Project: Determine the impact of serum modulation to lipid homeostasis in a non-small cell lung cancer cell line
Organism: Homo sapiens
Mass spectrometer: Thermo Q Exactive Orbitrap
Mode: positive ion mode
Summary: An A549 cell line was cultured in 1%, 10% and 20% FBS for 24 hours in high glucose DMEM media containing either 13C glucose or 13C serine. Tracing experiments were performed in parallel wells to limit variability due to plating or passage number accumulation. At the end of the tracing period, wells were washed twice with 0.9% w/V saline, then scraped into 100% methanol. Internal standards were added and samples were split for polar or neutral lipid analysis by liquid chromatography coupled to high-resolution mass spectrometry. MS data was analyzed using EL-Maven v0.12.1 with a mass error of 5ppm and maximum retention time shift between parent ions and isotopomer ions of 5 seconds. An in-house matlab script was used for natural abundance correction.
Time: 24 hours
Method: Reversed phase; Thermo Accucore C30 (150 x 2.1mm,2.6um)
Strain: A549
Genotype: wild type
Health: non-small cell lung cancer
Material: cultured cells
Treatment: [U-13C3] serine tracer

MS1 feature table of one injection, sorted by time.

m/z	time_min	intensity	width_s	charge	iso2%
826.508	18.10	1.5e5	13	-	-
468.389	18.10	1.2e5	12	-	-
852.248	18.10	1.1e5	6	-	-
325.125	18.11	5.8e5	12	-	-
703.213	18.11	1.8e5	29	-	-
338.180	18.11	1.7e5	32	-	-
1394.996	18.11	1.5e5	5	-	-
778.554	18.11	1.5e5	3	-	-
807.637	18.11	1.3e5	7	-	-
528.374	18.11	1.1e5	8	-	-
769.583	18.12	6.8e5	7	-	-
707.491	18.12	2.3e5	6	-	-
1347.879	18.12	2.3e5	6	-	-
722.526	18.12	2.0e5	6	-	-
778.588	18.12	2.0e5	10	-	-
712.338	18.12	2.0e5	33	-	-
684.492	18.12	1.9e5	7	-	-
360.323	18.12	1.9e5	16	-	-
757.545	18.12	1.8e5	6	-	-
762.559	18.12	1.5e5	6	-	-
804.529	18.12	1.4e5	7	-	-
470.258	18.12	1.1e5	4	-	-
744.581	18.13	5.4e5	7	-	-
795.597	18.13	5.0e5	10	-	-
623.309	18.13	2.6e5	17	-	-
672.184	18.13	1.8e5	9	-	-
831.591	18.13	1.8e5	4	-	-
552.273	18.13	1.8e5	9	-	-
233.036	18.13	1.8e5	5	-	-
868.589	18.13	1.7e5	5	-	-
495.241	18.13	1.7e5	8	-	-
219.195	18.13	1.7e5	46	-	-
387.135	18.13	1.6e5	4	-	-
604.537	18.13	1.6e5	6	-	-
1326.902	18.13	1.5e5	5	-	-
512.379	18.13	1.3e5	6	-	-
1041.683	18.13	1.3e5	5	-	-
612.161	18.13	1.1e5	9	-	-
646.581	18.14	5.0e5	5	1	-
1000.786	18.14	4.4e5	7	1	25
